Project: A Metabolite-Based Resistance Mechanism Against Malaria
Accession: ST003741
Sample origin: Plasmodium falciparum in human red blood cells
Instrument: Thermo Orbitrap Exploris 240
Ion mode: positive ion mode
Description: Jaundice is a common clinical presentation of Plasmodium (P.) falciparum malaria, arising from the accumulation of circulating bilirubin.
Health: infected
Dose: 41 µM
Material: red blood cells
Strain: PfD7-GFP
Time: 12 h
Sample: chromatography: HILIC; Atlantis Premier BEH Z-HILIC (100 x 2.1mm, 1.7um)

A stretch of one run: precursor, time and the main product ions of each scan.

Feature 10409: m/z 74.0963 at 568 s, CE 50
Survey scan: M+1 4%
46.0651 (10), 74.0964 (100)

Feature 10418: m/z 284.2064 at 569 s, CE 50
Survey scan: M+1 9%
137.9579 (59), 226.1829 (53), 239.1077 (100), 248.0977 (66)

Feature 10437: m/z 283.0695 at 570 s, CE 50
88.0763 (10), 206.1183 (12), 239.1053 (87), 283.0697 (100)

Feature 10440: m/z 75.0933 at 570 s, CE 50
46.0650 (94), 47.0684 (100), 48.5113 (31), 51.6496 (23), 52.1571 (25), 53.9458 (31), 61.8443 (25)

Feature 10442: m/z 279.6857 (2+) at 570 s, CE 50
60.0808 (7), 61.1952 (2), 67.0543 (7), 70.0651 (16), 72.0807 (2), 84.0807 (21), 85.6366 (2), 90.3173 (3), 113.6614 (2), 120.0807 (20), 122.1576 (2), 128.1073 (4), 138.0908 (4), 177.5599 (2), 183.1491 (21), 195.1495 (6), 206.1518 (39), 206.6531 (5), 237.6517 (3), 240.1698 (4), 241.1549 (3), 256.7635 (2), 258.6495 (2), 279.6862 (100), 282.8260 (2), 306.2171 (12), 334.2108 (3), 379.4730 (2)

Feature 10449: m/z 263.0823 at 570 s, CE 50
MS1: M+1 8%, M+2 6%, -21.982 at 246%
68.7406 (41), 89.8528 (42), 151.1952 (40), 155.7692 (38), 155.8549 (39), 263.0854 (100)

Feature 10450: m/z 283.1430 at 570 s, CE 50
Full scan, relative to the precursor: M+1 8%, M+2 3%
59.0072 (4), 88.0758 (8), 131.1179 (10), 239.1059 (100)

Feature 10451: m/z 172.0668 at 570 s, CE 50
60.0567 (61), 67.0546 (23), 77.0275 (100), 107.0660 (28)

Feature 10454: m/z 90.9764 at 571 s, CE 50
40.5684 (90), 41.4208 (97), 58.1160 (98), 85.2850 (100)

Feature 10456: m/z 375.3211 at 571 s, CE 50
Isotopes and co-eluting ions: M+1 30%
58.0495 (82), 179.7870 (100), 284.1685 (86), 311.9417 (88)

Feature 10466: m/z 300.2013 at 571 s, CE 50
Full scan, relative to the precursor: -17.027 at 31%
50.5969 (61), 54.3085 (73), 56.8102 (98), 72.6107 (68), 89.0602 (100), 204.1536 (73)

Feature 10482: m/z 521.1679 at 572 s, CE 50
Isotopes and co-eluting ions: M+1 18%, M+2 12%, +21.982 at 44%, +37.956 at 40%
109.0588 (2), 261.0861 (5), 283.0292 (3), 283.0389 (2), 283.0699 (100)

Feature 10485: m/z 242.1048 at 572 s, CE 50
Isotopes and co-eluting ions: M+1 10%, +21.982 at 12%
76.9255 (9), 89.0792 (10), 113.1037 (12), 132.1212 (14), 242.1051 (100)

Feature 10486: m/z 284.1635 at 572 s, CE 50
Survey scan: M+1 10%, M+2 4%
75.9319 (30), 239.1075 (27), 240.1100 (81), 241.1046 (100), 280.1626 (28)

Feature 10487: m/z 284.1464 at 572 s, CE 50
53.9924 (3), 70.0652 (5), 77.0058 (3), 88.0761 (9), 112.0994 (5), 131.1178 (16), 239.1060 (100), 240.1094 (24)

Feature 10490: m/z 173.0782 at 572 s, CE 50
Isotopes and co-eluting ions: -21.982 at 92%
42.6383 (78), 45.1380 (90), 69.1746 (91), 70.0650 (100), 83.9656 (85), 105.7799 (88), 136.7384 (98), 152.7290 (89)

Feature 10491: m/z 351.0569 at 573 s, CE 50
63.6490 (20), 125.9584 (20), 199.6344 (22), 283.0708 (100), 285.2682 (18)

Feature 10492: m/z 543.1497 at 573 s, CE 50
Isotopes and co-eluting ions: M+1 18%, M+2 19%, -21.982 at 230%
81.9590 (7), 115.1151 (7), 283.0702 (100), 283.1074 (13)

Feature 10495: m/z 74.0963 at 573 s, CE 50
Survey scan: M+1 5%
46.0651 (11), 74.0964 (100)

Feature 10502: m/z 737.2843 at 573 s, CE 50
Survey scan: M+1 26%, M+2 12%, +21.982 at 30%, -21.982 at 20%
84.0807 (1), 157.1335 (4), 261.0879 (100)

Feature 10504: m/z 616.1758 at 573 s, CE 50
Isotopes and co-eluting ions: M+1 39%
496.1370 (11), 497.1426 (43), 498.1490 (64), 557.1615 (77), 616.1758 (100)

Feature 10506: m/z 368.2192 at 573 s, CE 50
64.5078 (83), 78.9213 (94), 211.6118 (93), 275.9602 (100), 361.8729 (86)

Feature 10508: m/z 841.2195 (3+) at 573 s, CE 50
226.8689 (95), 286.7125 (100), 706.3533 (95)

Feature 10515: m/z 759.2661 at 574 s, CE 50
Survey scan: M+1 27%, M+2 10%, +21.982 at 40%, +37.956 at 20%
261.0882 (8), 283.0698 (100), 521.1671 (2)

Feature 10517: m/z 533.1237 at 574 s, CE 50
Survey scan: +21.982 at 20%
183.0055 (1), 201.0187 (2), 234.9690 (2), 262.9995 (2), 264.9802 (3), 293.0102 (5), 294.9906 (1), 295.0255 (100), 336.0527 (6), 533.1218 (5)

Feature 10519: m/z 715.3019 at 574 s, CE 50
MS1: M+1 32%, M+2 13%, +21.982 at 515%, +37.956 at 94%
76.8984 (2), 84.0807 (3), 88.0756 (4), 131.1181 (12), 152.0380 (3), 239.1062 (100), 250.1034 (2), 387.2706 (2), 401.2029 (2)

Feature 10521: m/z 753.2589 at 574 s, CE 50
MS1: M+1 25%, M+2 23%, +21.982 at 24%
132.8205 (2), 277.0610 (100), 295.0635 (4), 515.1525 (18)

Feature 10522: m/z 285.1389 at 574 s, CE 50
51.9381 (14), 88.9611 (14), 98.0206 (14), 124.9635 (14), 131.1181 (20), 132.1209 (21), 168.1124 (15), 209.9217 (13), 240.1087 (90), 241.1028 (100)

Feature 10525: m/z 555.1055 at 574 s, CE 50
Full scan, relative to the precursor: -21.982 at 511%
130.9945 (7), 258.9664 (14), 286.9961 (8), 317.0073 (100)

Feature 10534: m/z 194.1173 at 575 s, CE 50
58.0653 (33), 107.0492 (23), 127.9723 (18), 135.0439 (100), 194.1182 (83)

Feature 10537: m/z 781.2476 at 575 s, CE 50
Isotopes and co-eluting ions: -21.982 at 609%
261.0865 (48), 283.0698 (100), 543.1472 (17), 621.4981 (8), 672.5526 (9), 700.2937 (11)

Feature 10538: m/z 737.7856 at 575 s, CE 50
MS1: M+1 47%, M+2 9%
157.1334 (4), 261.0877 (100), 262.0903 (6)

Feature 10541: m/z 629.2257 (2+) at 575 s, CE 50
134.4377 (34), 154.2564 (29), 164.1321 (38), 188.0789 (33), 232.1570 (30), 261.0886 (77), 283.0699 (100), 870.7440 (34), 1097.5902 (34)

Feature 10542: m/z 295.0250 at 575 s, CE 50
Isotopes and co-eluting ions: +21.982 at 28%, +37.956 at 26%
52.7747 (8), 55.3831 (9), 63.4168 (10), 72.2510 (7), 205.4977 (8), 234.9685 (10), 239.4154 (8), 295.0260 (100)

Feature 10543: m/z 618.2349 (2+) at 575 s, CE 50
151.6226 (20), 261.0878 (100), 373.3752 (23), 492.6040 (22), 630.8851 (20), 824.9087 (24), 1143.4250 (24)

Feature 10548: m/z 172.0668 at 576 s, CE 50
60.0566 (50), 77.0273 (100), 78.0364 (19), 107.0658 (10), 117.9460 (7), 126.1006 (9), 132.8922 (7)

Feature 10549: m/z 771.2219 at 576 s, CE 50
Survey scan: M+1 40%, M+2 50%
113.9891 (1), 183.0059 (1), 201.0189 (2), 234.9666 (2), 264.9789 (3), 275.9941 (1), 281.1741 (1), 293.0105 (5), 294.9911 (1), 295.0255 (100), 336.0521 (4), 465.4829 (1), 533.1233 (23)

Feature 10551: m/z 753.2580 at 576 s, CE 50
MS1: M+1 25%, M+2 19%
99.1131 (9), 164.7939 (7), 169.1271 (8), 198.9587 (8), 277.0613 (100), 278.0649 (22), 279.0584 (92), 401.0883 (8), 517.1472 (14)

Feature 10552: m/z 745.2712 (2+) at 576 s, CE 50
246.2518 (12), 247.0916 (14), 261.0883 (100), 277.0619 (30), 462.6991 (15), 462.7793 (13), 507.1793 (15), 631.8944 (11), 648.2578 (11), 1406.7640 (13)

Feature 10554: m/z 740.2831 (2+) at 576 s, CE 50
157.1333 (9), 228.4235 (5), 261.0879 (100), 262.0915 (47), 263.0845 (38), 264.0876 (19), 562.2275 (4), 939.9944 (4), 1348.7676 (3)

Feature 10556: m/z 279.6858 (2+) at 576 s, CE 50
70.0652 (34), 84.0806 (44), 85.9632 (18), 103.7162 (20), 110.4584 (18), 120.0807 (34), 142.9074 (20), 183.1499 (32), 206.1530 (46), 279.6864 (100)

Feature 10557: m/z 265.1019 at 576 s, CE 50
114.0723 (20), 247.0920 (100), 257.2668 (6)

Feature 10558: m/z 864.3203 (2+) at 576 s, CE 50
153.9187 (5), 261.0880 (100), 277.0618 (57), 334.7176 (6), 475.3736 (6), 499.1878 (8)

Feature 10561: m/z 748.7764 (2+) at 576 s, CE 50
178.7210 (22), 261.0884 (77), 262.1759 (19), 283.0703 (100), 476.4134 (21), 828.2438 (23), 1190.6510 (27)

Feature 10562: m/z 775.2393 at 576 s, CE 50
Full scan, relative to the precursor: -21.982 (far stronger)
201.0638 (14), 277.0565 (26), 297.0214 (99), 298.0237 (26), 299.0152 (72), 299.0457 (100), 366.3150 (19), 537.1226 (61), 730.4415 (17), 748.6843 (15)

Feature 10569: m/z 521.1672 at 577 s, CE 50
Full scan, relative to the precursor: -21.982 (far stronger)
283.0694 (100), 306.8915 (12), 343.1971 (11), 454.0404 (9)

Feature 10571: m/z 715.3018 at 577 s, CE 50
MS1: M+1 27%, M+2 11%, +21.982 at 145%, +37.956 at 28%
131.1187 (15), 188.8396 (13), 196.0856 (12), 239.1062 (100), 240.1081 (65), 241.1036 (53), 242.1049 (19)

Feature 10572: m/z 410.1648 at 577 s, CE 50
112.2223 (15), 122.7122 (14), 239.1063 (100), 247.6935 (15)

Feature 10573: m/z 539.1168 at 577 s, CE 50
58.8932 (4), 69.9283 (4), 97.0765 (6), 128.0945 (11), 270.9724 (6), 299.0066 (9), 301.0193 (100), 389.7981 (4), 539.1182 (13)

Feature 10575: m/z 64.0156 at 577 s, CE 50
61.6457 (100)

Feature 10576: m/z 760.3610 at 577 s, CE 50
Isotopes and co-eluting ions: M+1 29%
197.2306 (19), 239.1050 (100), 283.0699 (96), 284.0737 (46)
